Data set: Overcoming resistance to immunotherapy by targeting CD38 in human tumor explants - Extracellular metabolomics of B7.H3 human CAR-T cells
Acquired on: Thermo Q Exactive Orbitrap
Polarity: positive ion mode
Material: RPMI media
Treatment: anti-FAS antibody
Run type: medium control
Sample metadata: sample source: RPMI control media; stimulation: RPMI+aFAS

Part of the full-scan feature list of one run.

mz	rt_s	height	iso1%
234.097	547	5.6e5	-
149.023	547	5.5e5	-
160.061	547	5.1e5	-
321.035	547	4.8e5	-
273.156	547	4.2e5	-
124.040	547	3.4e5	-
247.129	547	3.4e5	-
132.108	547	3.4e5	-
192.087	547	3.1e5	-
85.029	548	1.7e6	-
306.030	548	1.5e6	-
495.076	548	1.4e6	-
97.029	548	7.9e5	-
166.071	548	7.6e5	-
284.080	548	7.4e5	-
200.092	548	7.1e5	-
333.099	548	5.8e5	-
250.051	548	5.0e5	-
124.024	548	4.9e5	-
315.088	548	4.7e5	-
404.157	548	4.5e5	-
208.082	548	4.0e5	-
566.210	548	3.6e5	-
172.116	548	3.6e5	-
323.095	549	1.6e6	-
238.092	549	1.2e6	-
170.081	549	1.0e6	-
184.046	549	9.7e5	-
186.076	549	9.6e5	-
494.080	549	7.8e5	-
133.105	549	6.5e5	-
368.136	549	6.3e5	-
389.167	549	5.6e5	-
346.125	549	3.1e5	-
156.131	549	2.8e5	-
143.019	551	7.6e5	-
367.150	551	6.3e5	-
345.077	551	2.8e5	-
165.051	552	1.8e6	-
249.108	552	1.5e6	-
579.152	552	1.5e6	-
286.151	552	6.8e5	-
198.076	552	5.4e5	-
595.126	552	4.0e5	-
515.190	553	1.6e6	-
147.122	553	1.1e6	-
160.108	553	1.0e6	-
349.109	553	7.9e5	-
189.124	553	6.6e5	-
228.196	553	4.9e5	-
357.108	554	3.0e6	13
302.135	554	1.8e6	-
356.111	554	1.0e6	-
70.065	554	3.6e5	-
331.111	555	8.3e5	-
373.082	555	7.4e5	-
359.091	555	6.0e5	-
128.082	555	4.9e5	-
600.284	555	4.4e5	-
147.030	556	2.6e6	-
130.011	556	2.6e6	-
112.039	556	1.3e6	-
337.109	556	6.4e5	-
158.154	556	6.1e5	-
191.041	557	2.7e6	-
461.184	557	1.2e6	-
315.128	557	7.2e5	-
187.225	557	5.2e5	-
123.055	557	4.1e5	-
315.115	559	2.6e6	18
152.071	559	7.3e5	-
80.050	559	6.9e5	-
82.065	559	5.1e5	-
110.060	560	2.0e6	-
211.108	560	8.9e5	-
186.088	560	7.6e5	-
202.180	560	6.9e5	-
85.052	560	5.8e5	-
230.114	560	3.6e5	-
107.060	560	3.6e5	-
147.028	561	2.7e6	-
140.071	561	2.6e6	-
130.010	561	2.5e6	-
210.072	561	1.5e6	-
337.097	561	1.1e6	-
317.095	561	1.0e6	-
103.087	561	6.3e5	-
199.108	561	6.1e5	-
225.054	561	4.6e5	-
111.092	561	4.4e5	-
190.119	562	3.0e6	-
295.114	562	2.2e6	-
157.097	562	1.6e6	-
130.060	562	1.3e6	-
147.090	562	1.1e6	-
130.061	562	1.1e6	-
112.076	562	9.0e5	-
277.103	562	8.8e5	-
111.044	562	8.2e5	-
127.087	562	5.5e5	-
139.087	562	5.1e5	-
173.092	563	1.4e6	-
358.164	563	1.3e6	-
269.063	563	1.1e6	-
259.093	563	9.9e5	-
293.145	563	7.4e5	-
169.097	563	6.0e5	-
201.124	563	5.5e5	-
124.040	563	3.8e5	-
290.085	564	1.1e6	-
147.097	565	6.7e5	-
301.099	565	6.5e5	-
167.082	565	6.2e5	-
232.082	565	5.2e5	-
193.097	565	5.0e5	-
90.055	567	3.1e6	-
134.058	567	1.1e6	-
155.082	567	4.3e5	-
196.057	568	8.1e5	-
142.050	568	3.0e5	-
88.039	569	2.0e6	-
74.024	569	1.4e6	-
157.061	569	9.9e5	-
176.103	569	7.8e5	-
261.145	569	7.7e5	-
143.082	569	5.9e5	-
136.076	569	4.6e5	-
81.034	569	3.0e5	-
70.029	569	3.0e5	-
204.087	569	2.8e5	-
205.082	569	2.7e5	-
454.111	570	2.5e6	20
125.071	570	1.3e6	-
287.084	570	1.2e6	-
171.017	570	6.8e5	-
264.119	570	4.5e5	-
98.060	570	4.2e5	-
309.066	571	6.0e5	-
138.055	571	4.6e5	-
233.124	571	4.5e5	-
204.134	571	3.0e5	-
168.066	571	2.9e5	-
177.025	572	2.3e6	-
126.055	572	2.3e6	8
876.882	572	1.2e6	48
445.093	572	6.8e5	-
191.066	572	5.3e5	-
288.119	572	4.9e5	-
189.087	572	4.3e5	-
95.060	572	4.3e5	-
145.050	572	3.8e5	-
219.134	572	3.2e5	-
192.999	572	3.0e5	-
879.357	572	2.9e5	-
207.124	572	2.9e5	-
137.046	572	2.8e5	-
178.059	572	2.7e5	-
868.368	573	1.9e6	72
331.060	573	2.9e5	-
161.129	575	3.0e6	9
249.096	575	1.2e6	14
263.087	575	6.4e5	-
88.076	576	1.1e6	-
228.111	576	8.3e5	-
181.109	576	6.0e5	-
407.189	576	5.0e5	-
204.111	576	5.0e5	-
307.104	576	4.3e5	-
879.858	576	4.0e5	-
140.082	576	3.4e5	-
87.044	576	3.3e5	-
209.104	576	3.1e5	-
137.071	576	2.7e5	-
120.045	577	2.0e6	-
164.067	577	1.3e6	-
877.383	577	1.0e6	22
299.135	577	8.9e5	-
72.081	577	4.9e5	-
855.812	577	4.5e5	-
197.092	577	4.4e5	-
134.118	577	3.9e5	-
950.933	577	3.6e5	-
198.076	577	3.3e5	-
172.097	577	2.9e5	-
210.088	578	1.5e6	12
149.024	578	9.3e5	-
158.154	578	7.3e5	-
289.080	578	5.4e5	-
256.093	578	5.3e5	-
326.108	578	4.2e5	-
342.103	578	3.5e5	-
154.086	578	3.2e5	-
279.159	578	3.0e5	-
202.071	578	3.0e5	-
194.045	578	2.6e5	-
172.133	579	2.3e6	13
148.097	579	9.0e5	-
317.146	579	5.8e5	-
348.090	579	3.4e5	-
179.082	579	3.4e5	-
